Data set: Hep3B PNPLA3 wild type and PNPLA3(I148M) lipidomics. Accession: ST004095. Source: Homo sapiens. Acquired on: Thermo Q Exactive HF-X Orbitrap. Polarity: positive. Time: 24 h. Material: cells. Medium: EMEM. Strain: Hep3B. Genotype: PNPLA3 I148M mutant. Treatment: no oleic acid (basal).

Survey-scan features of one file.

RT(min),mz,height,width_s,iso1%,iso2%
19.88,914.8154,1.1e6,6,-,-
19.88,966.8122,8.2e5,4,-,-
19.88,940.7958,7.8e5,9,-,-
19.88,313.1430,7.1e5,7,-,-
19.88,931.7147,7.1e5,4,-,-
19.88,571.4609,6.2e5,8,-,-
19.88,1707.4454,5.8e5,7,-,-
19.90,929.7983,1.4e6,8,-,-
19.90,1728.5071,1.0e6,12,-,-
19.90,941.7547,9.1e5,4,-,-
19.90,955.8143,6.8e5,6,-,-
19.90,829.7256,5.2e5,7,-,-
19.91,838.7846,1.1e6,5,-,-
19.91,905.6991,9.0e5,4,52,-
19.91,1637.4567,5.6e5,4,-,-
19.93,1423.0364,6.9e6,13,80,42
19.93,969.7298,3.6e6,5,79,31
19.93,1449.0521,3.6e6,16,96,42
19.93,1004.8263,2.9e6,5,-,-
19.93,977.7573,2.6e6,5,69,-
19.93,1397.0213,1.5e6,16,100,-
19.93,1406.0110,1.4e6,11,82,-
19.93,1050.8498,1.1e6,15,-,-
19.93,855.7429,8.5e5,7,-,-
19.93,674.6186,5.2e5,5,-,-
19.94,603.5337,3.0e6,7,-,-
19.94,589.5187,1.7e6,5,-,-
19.94,1881.5779,1.3e6,7,-,-
19.94,990.8424,1.3e6,4,-,-
19.94,931.7716,1.0e6,4,-,-
19.94,874.7270,9.9e5,32,-,-
19.96,1854.5567,5.0e6,4,58,-
19.96,1766.5263,3.0e6,6,59,-
19.96,964.8277,2.9e6,8,58,-
19.96,914.6493,2.7e6,5,-,-
19.96,931.0303,2.6e6,6,-,-
19.96,1853.5561,2.5e6,5,-,-
19.96,1765.5180,1.5e6,8,-,-
19.96,562.4905,1.2e6,9,-,-
19.96,600.5066,1.1e6,7,-,-
19.96,302.7933,8.8e5,9,-,-
19.96,856.6866,7.4e5,10,-,-
19.97,978.8101,6.3e6,5,84,-
19.97,535.4717,3.8e6,9,43,-
19.97,649.5188,3.0e6,5,47,-
19.97,1739.5060,2.9e6,5,106,97
19.97,915.6369,2.1e6,4,-,-
19.97,932.0480,1.8e6,4,-,-
19.97,230.6920,1.6e6,5,-,-
19.97,230.6986,1.4e6,5,-,-
19.97,922.2753,1.3e6,3,-,-
19.97,829.6681,1.2e6,9,-,-
19.97,703.6545,1.0e6,12,-,-
19.97,1879.5668,9.4e5,6,-,-
19.99,623.5029,6.3e6,5,48,-
19.99,1713.4906,3.9e6,5,114,79
19.99,563.5028,3.5e6,8,57,-
19.99,214.4787,3.0e6,3,-,-
19.99,906.7623,2.8e6,5,-,-
19.99,815.7825,2.3e6,5,-,-
19.99,509.4562,2.2e6,7,-,-
19.99,524.4752,1.8e6,5,-,-
19.99,1719.4509,1.6e6,3,-,-
19.99,1751.5068,1.5e6,9,152,-
19.99,217.1044,1.3e6,36,-,-
19.99,1808.4826,1.2e6,4,-,-
19.99,224.1943,1.2e6,5,-,-
19.99,230.9429,1.2e6,5,-,-
19.99,701.6545,1.1e6,8,-,-
19.99,1000.8929,9.2e5,15,-,-
19.99,679.6338,9.1e5,16,-,-
20.00,683.6080,4.7e6,182,-,-
20.00,1775.5038,4.5e6,5,115,-
20.00,879.7412,3.5e6,5,75,-
20.00,813.6930,3.5e6,10,67,-
20.00,1687.4747,3.0e6,5,103,81
20.00,537.4867,2.2e6,6,48,-
20.00,561.4873,2.2e6,11,-,-
20.00,890.7789,2.0e6,11,-,-
20.00,438.3784,1.4e6,17,-,-
20.00,1725.4898,1.4e6,8,112,-
20.00,968.8822,1.4e6,8,-,-
20.00,713.6553,1.3e6,17,-,-
20.00,864.7660,1.1e6,11,-,-
20.00,1663.4703,9.1e5,8,134,-
20.00,224.4393,9.1e5,4,-,-
20.02,952.7946,6.1e6,4,66,-
20.02,1476.0709,2.4e6,16,47,-
20.02,787.6773,1.6e6,5,-,-
20.02,384.3255,1.4e6,30,-,-
20.02,788.6801,1.3e6,4,-,-
20.02,224.1883,1.2e6,5,-,-
20.02,644.4938,1.1e6,10,-,-
20.03,1028.8533,2.6e6,5,-,-
20.05,979.7707,2.2e6,5,70,-
20.05,1005.7868,1.5e6,5,-,-
20.05,1052.8622,1.4e6,5,-,-
20.05,855.6829,1.4e6,12,-,-
20.05,916.7945,1.4e6,7,57,-
20.05,891.7827,1.1e6,12,-,-
20.06,865.7255,4.5e6,5,62,21
20.06,839.7098,4.5e6,13,59,20
20.06,825.6934,2.3e6,4,-,-
20.06,891.7396,1.9e6,8,53,-
20.06,725.6872,1.7e6,31,58,-
20.06,881.7002,1.6e6,8,-,-
20.06,547.4722,1.4e6,4,-,-
20.06,915.7419,1.2e6,6,-,-
20.06,601.5182,1.0e6,4,-,-
20.06,637.6236,8.2e5,6,-,-
20.06,271.1512,8.0e5,4,-,-
20.06,587.5024,7.9e5,5,-,-
20.08,746.5630,8.6e5,9,-,-
20.08,680.4798,7.7e5,9,-,-
20.08,1501.0769,5.1e5,6,-,-
20.09,955.7699,6.6e6,6,61,23
20.09,971.7449,2.7e6,7,71,-
20.09,1006.8436,1.9e6,7,66,-
20.09,760.6737,1.0e6,7,-,-
20.09,707.6055,9.6e5,9,-,-
20.09,352.2452,7.5e5,7,-,-
20.09,1446.0251,5.5e5,4,-,-
20.09,391.2833,5.3e5,6,-,-
20.11,945.7302,5.7e6,7,69,23
20.11,953.7568,3.1e6,5,-,-
20.11,924.8879,2.4e6,5,-,-
20.11,653.5494,1.4e6,7,-,-
20.11,747.6621,1.2e6,8,-,-
20.11,204.0977,9.3e5,36,-,-
20.12,980.8257,5.2e6,7,62,23
20.12,369.3512,3.6e6,5,30,-
20.12,758.6442,2.2e6,5,-,-
20.12,1811.5155,1.8e6,4,-,-
20.12,966.8483,1.7e6,4,-,-
20.12,988.8314,1.6e6,11,73,46
20.12,1837.5291,1.2e6,4,-,-
20.12,998.8165,9.5e5,4,-,-
20.12,639.5813,8.6e5,16,-,-
20.14,954.8120,6.8e6,6,55,23
20.14,916.6329,2.0e6,4,-,-
20.14,933.0776,1.8e6,4,65,-
20.14,1857.5822,1.6e6,6,146,96
20.14,540.4467,1.5e6,10,-,-
20.14,917.6240,1.3e6,4,-,-
20.14,1810.5115,9.1e5,4,-,-
20.15,1805.5548,6.8e6,4,104,71
20.15,919.7147,6.1e6,7,61,28
20.15,1831.5689,3.0e6,6,150,105
20.15,899.6839,2.7e6,3,-,-
20.15,940.8297,2.3e6,6,80,-
20.15,908.7767,1.4e6,7,-,-
20.15,658.5957,1.3e6,16,-,-
20.16,1779.5358,6.0e6,5,128,90
20.16,599.5031,5.8e6,5,39,-
20.16,625.5185,4.8e6,7,40,-
20.16,1753.5204,3.8e6,4,92,-
20.16,651.5340,2.8e6,6,-,-
20.16,925.6954,2.0e6,6,-,-
20.16,224.6982,1.1e6,4,-,-
20.18,881.7568,3.4e6,5,79,-
20.18,930.8091,2.7e6,5,-,-
20.20,1703.5056,5.0e6,5,157,-
20.20,1711.5623,4.8e6,4,75,-
20.20,885.8228,4.4e6,5,52,-
20.21,569.5406,3.1e6,4,-,-
20.21,1665.4905,2.9e6,4,151,-
20.21,1678.4923,2.5e6,5,-,-
20.23,302.7916,1.8e6,14,-,-
20.23,212.1939,1.6e6,12,-,-
20.23,212.4394,1.2e6,10,-,-
20.24,214.4819,4.0e6,10,-,-
20.24,815.8941,2.7e6,5,-,-
20.24,856.0476,2.6e6,3,-,-
20.24,212.1884,1.8e6,9,-,-
20.24,831.7373,1.7e6,3,-,-
20.25,878.7791,6.3e6,5,54,-
20.25,1608.5086,3.8e6,4,-,-
20.25,205.6900,1.8e6,7,-,-
20.25,205.6846,1.7e6,6,-,-
20.27,1632.4253,5.0e6,5,102,-
20.27,1658.4417,4.8e6,7,80,-
20.27,1717.5235,1.1e6,8,-,-
20.29,843.6833,3.4e6,8,-,-
20.29,1606.4132,3.1e6,4,-,-
20.29,853.7722,2.2e6,9,-,-
20.29,817.6688,1.9e6,4,-,-
20.30,495.4404,2.4e6,3,-,-
20.30,880.7879,1.7e6,5,-,-
20.31,1757.5492,4.2e6,13,-,-
20.31,1685.4632,3.2e6,10,71,-
20.31,1808.5735,1.7e6,11,-,-
20.33,930.8133,4.4e6,12,-,-
20.33,1782.5556,3.3e6,6,-,-
20.33,1710.4737,2.5e6,5,106,-
20.33,896.7185,2.4e6,5,50,-
20.33,844.6865,1.9e6,9,-,-
20.33,218.6924,1.3e6,6,-,-
20.33,218.6979,1.1e6,7,-,-
20.34,929.7578,2.8e6,5,-,-
20.34,867.2722,1.9e6,5,-,-
20.34,835.7571,1.8e6,7,-,-
20.34,1736.4942,1.5e6,8,-,-
20.34,1743.5319,1.2e6,5,-,-
20.34,868.2638,9.7e5,8,-,-
20.36,904.7967,5.7e6,15,66,22
20.36,869.6983,5.1e6,7,44,24
20.36,882.3963,1.8e6,9,-,-
20.36,842.5802,1.3e6,4,-,-
20.36,540.4466,1.2e6,21,-,-
20.36,1642.4953,1.2e6,6,-,-
20.36,438.3786,1.1e6,24,-,-
20.38,903.7424,2.9e6,5,69,-
20.38,1667.5059,1.7e6,10,132,87
20.38,394.3522,9.1e5,8,-,-
20.39,1026.8468,6.4e6,5,84,-
20.39,1809.5810,2.1e6,10,103,56
20.39,943.7716,1.7e6,6,-,-
20.39,1451.0653,1.4e6,11,-,-
20.40,627.5342,4.1e6,6,40,-
20.40,1783.5677,3.8e6,5,108,66
20.40,909.7808,1.5e6,4,-,-
20.40,290.2685,6.6e5,12,-,-
20.42,921.7303,5.6e6,4,55,21
20.42,1758.5551,5.4e6,11,64,32
20.42,956.8258,4.8e6,5,65,-
20.42,990.8481,3.2e6,5,-,-
20.42,815.7070,2.5e6,4,-,-
20.42,883.7734,2.1e6,5,78,-
20.42,901.7003,1.9e6,4,-,-
20.42,917.7574,1.7e6,6,64,-
20.42,892.9487,1.7e6,5,-,-
20.42,658.5956,1.6e6,18,-,-
20.42,1763.5130,1.1e6,4,-,-
20.42,893.9390,1.1e6,4,-,-
20.42,717.6134,9.6e5,7,-,-
20.42,225.1961,8.2e5,4,-,-
20.42,1835.5963,8.0e5,4,-,-
20.42,537.5353,7.0e5,4,-,-
20.43,1054.8794,6.1e6,5,95,-
20.43,895.7148,4.4e6,11,-,-
20.43,931.8136,2.6e6,11,-,-
20.43,729.6575,2.1e6,21,61,-
20.43,760.6751,1.4e6,3,-,-
20.43,981.7869,1.4e6,6,-,-
20.43,707.6059,1.2e6,19,-,-
20.43,1738.5061,9.1e5,4,-,-
20.43,1426.0498,6.8e5,4,-,-
20.45,893.7562,6.0e6,5,62,19
20.45,944.8280,2.3e6,5,60,-
20.45,857.7589,2.0e6,5,51,-
20.45,1748.5652,1.6e6,9,-,-
20.45,982.7916,1.6e6,4,-,-
20.45,909.7278,1.5e6,5,-,-
20.46,369.3512,5.7e6,5,31,-
20.46,1719.5364,4.0e6,10,133,84
20.46,1734.5536,4.0e6,6,69,-
20.46,688.6024,2.8e6,4,-,-
20.48,918.8105,6.3e6,5,79,20
20.48,883.7149,5.1e6,5,61,-
20.48,1693.5209,2.4e6,13,150,95
20.48,863.8865,2.4e6,5,-,-
20.48,870.2391,2.3e6,5,-,-
20.48,871.2553,1.5e6,4,-,-
20.48,856.4170,1.4e6,5,-,-
20.48,215.6924,1.0e6,4,-,-
20.48,246.1010,9.5e5,16,-,-
20.48,1821.5804,8.3e5,10,147,-
20.48,679.6339,7.4e5,14,-,-
20.49,1795.5694,2.6e6,5,104,-
20.49,855.4275,2.2e6,6,-,-
20.49,313.3209,1.8e6,55,-,-
20.49,725.6878,1.5e6,21,-,-
20.49,215.6980,1.1e6,5,-,-
20.49,701.5825,1.1e6,13,-,-
20.49,713.6544,1.0e6,18,-,-
20.49,204.0977,9.2e5,11,-,-
20.49,747.6605,9.1e5,14,-,-
20.49,217.1044,8.8e5,11,-,-
20.49,637.6225,8.2e5,5,-,-
20.51,892.7937,4.9e6,5,78,-
20.51,857.6984,4.2e6,5,51,-
20.51,955.7762,4.1e6,6,64,-
20.51,591.5340,3.7e6,7,48,-
20.51,1769.5527,3.3e6,5,110,-
20.51,829.7412,2.4e6,5,-,-
20.51,843.8843,2.4e6,5,-,-
20.51,605.5492,2.2e6,7,39,-
20.51,526.4309,2.2e6,91,-,-
20.51,684.6111,2.1e6,152,-,-
20.51,830.7321,1.4e6,4,-,-
20.51,844.9036,1.4e6,4,-,-
20.51,468.3892,1.1e6,15,-,-
20.51,209.1887,1.1e6,5,-,-
20.51,571.4609,1.0e6,17,-,-
20.51,725.6082,6.6e5,8,-,-
20.51,239.1485,6.2e5,10,-,-
20.52,1629.4903,5.0e6,5,110,-
20.52,991.8502,2.4e6,5,-,-
20.52,971.7463,2.3e6,5,54,-
20.52,664.4561,1.5e6,24,-,-
20.52,760.5818,1.4e6,19,-,-
20.52,717.6152,1.3e6,9,-,-
20.52,1016.8626,1.1e6,5,-,-
20.54,815.7090,6.4e6,5,50,-
20.54,565.5175,4.8e6,6,42,-
20.54,579.5345,4.6e6,6,49,-
20.54,1743.5381,3.2e6,4,157,-
20.54,1834.5866,1.8e6,6,-,-
20.54,831.6833,1.7e6,4,-,-
20.54,1751.5160,1.4e6,7,-,-
20.54,688.5201,9.9e5,16,-,-
20.54,524.4755,9.8e5,5,-,-
20.54,352.2454,9.8e5,12,-,-
20.54,663.6398,9.7e5,17,-,-
20.54,732.5490,9.5e5,9,-,-
20.55,945.7307,3.7e6,5,75,-
20.55,1808.5728,1.5e6,4,-,-
20.55,623.5028,1.3e6,5,-,-
20.55,639.5813,1.0e6,5,-,-
20.57,983.8030,5.4e6,5,79,30
20.57,1823.5962,1.8e6,9,107,75
20.57,1859.5996,1.8e6,5,140,-
20.57,999.7768,1.7e6,6,-,-
20.57,669.6267,1.0e6,14,-,-
20.58,679.5655,3.3e6,5,51,-
20.58,1914.6494,2.7e6,4,69,-
20.58,1798.5863,2.7e6,12,60,-
20.58,993.8618,2.0e6,5,-,-
20.58,482.4047,1.9e6,47,-,-
20.58,1034.8759,1.6e6,4,-,-
20.58,701.6547,1.2e6,14,-,-
20.58,1784.5754,1.2e6,4,-,-
20.58,964.9106,1.1e6,18,-,-
20.60,1008.8561,6.1e6,5,77,30
20.60,1887.6299,4.9e6,5,152,92
20.60,935.8059,3.3e6,4,69,-
20.60,944.2979,3.1e6,5,-,-
20.60,961.4799,3.0e6,5,-,-
20.60,994.8793,2.5e6,4,-,-
20.60,945.2838,2.3e6,5,-,-
20.60,962.5037,2.1e6,5,-,-
20.60,238.2036,1.4e6,5,-,-
20.60,600.4679,1.3e6,21,-,-
20.60,1850.6200,1.1e6,5,-,-
20.60,238.2105,1.1e6,4,-,-
20.60,730.6601,8.8e5,7,-,-
20.60,238.4546,8.8e5,4,-,-
20.60,246.2427,7.8e5,6,-,-
20.61,653.5502,6.3e6,5,42,-
20.61,1861.6139,4.5e6,6,117,92
20.61,982.8427,4.3e6,4,-,-
20.61,628.4991,1.3e6,14,-,-
20.61,680.4800,9.4e5,20,-,-
20.63,947.7453,5.3e6,5,73,40
20.63,1835.5987,2.4e6,9,125,90
20.63,935.1165,2.2e6,6,-,-
20.63,419.3151,1.7e6,20,-,-
20.63,565.5666,1.1e6,17,-,-
20.64,719.5731,6.5e6,4,-,-
20.64,1624.4048,2.8e6,4,-,-
20.64,918.6249,2.3e6,4,-,-
20.64,919.6157,1.7e6,4,-,-
20.66,1599.4008,6.0e6,4,-,-
20.66,923.7444,3.4e6,4,-,-
20.66,967.8484,2.8e6,6,-,-
20.66,1548.3654,2.4e6,5,-,-
20.66,231.6999,1.1e6,5,-,-
20.67,1811.6021,6.1e6,5,129,78
20.67,958.8410,4.7e6,4,-,-
20.69,932.8264,6.1e6,5,76,-
20.69,897.7306,4.4e6,5,-,-
20.69,859.7742,2.2e6,4,85,-
20.70,1740.5180,4.7e6,4,155,-
20.70,719.6485,1.5e6,21,-,-
20.72,870.2490,6.3e6,4,-,-
20.72,885.4578,5.8e6,3,-,-
20.72,1733.5514,5.4e6,4,133,-
20.72,214.4797,5.0e6,11,-,-
20.72,219.1959,3.4e6,6,-,-
20.72,219.2023,3.2e6,5,-,-
20.72,219.4472,2.0e6,4,-,-
20.72,219.4528,1.9e6,4,-,-
20.72,700.6063,1.7e6,88,-,-
20.72,302.7893,1.7e6,16,-,-
20.73,843.5739,4.9e6,7,-,-
20.73,844.5648,3.3e6,6,-,-
20.73,859.1054,3.1e6,5,-,-
20.73,302.7928,1.9e6,9,-,-
20.73,212.9486,1.9e6,6,-,-
20.73,212.9432,1.7e6,6,-,-
20.75,1714.5134,3.8e6,4,-,-
20.75,871.7150,3.8e6,9,60,-
20.75,212.6981,2.7e6,7,-,-
20.75,850.3423,2.3e6,5,-,-
20.76,906.8105,7.1e6,7,45,-
20.76,606.5528,4.1e6,7,-,-
20.76,212.6920,3.1e6,6,-,-
20.76,666.6007,2.7e6,16,-,-
20.79,1662.4686,6.9e6,5,123,70
20.79,206.1886,1.8e6,5,-,-
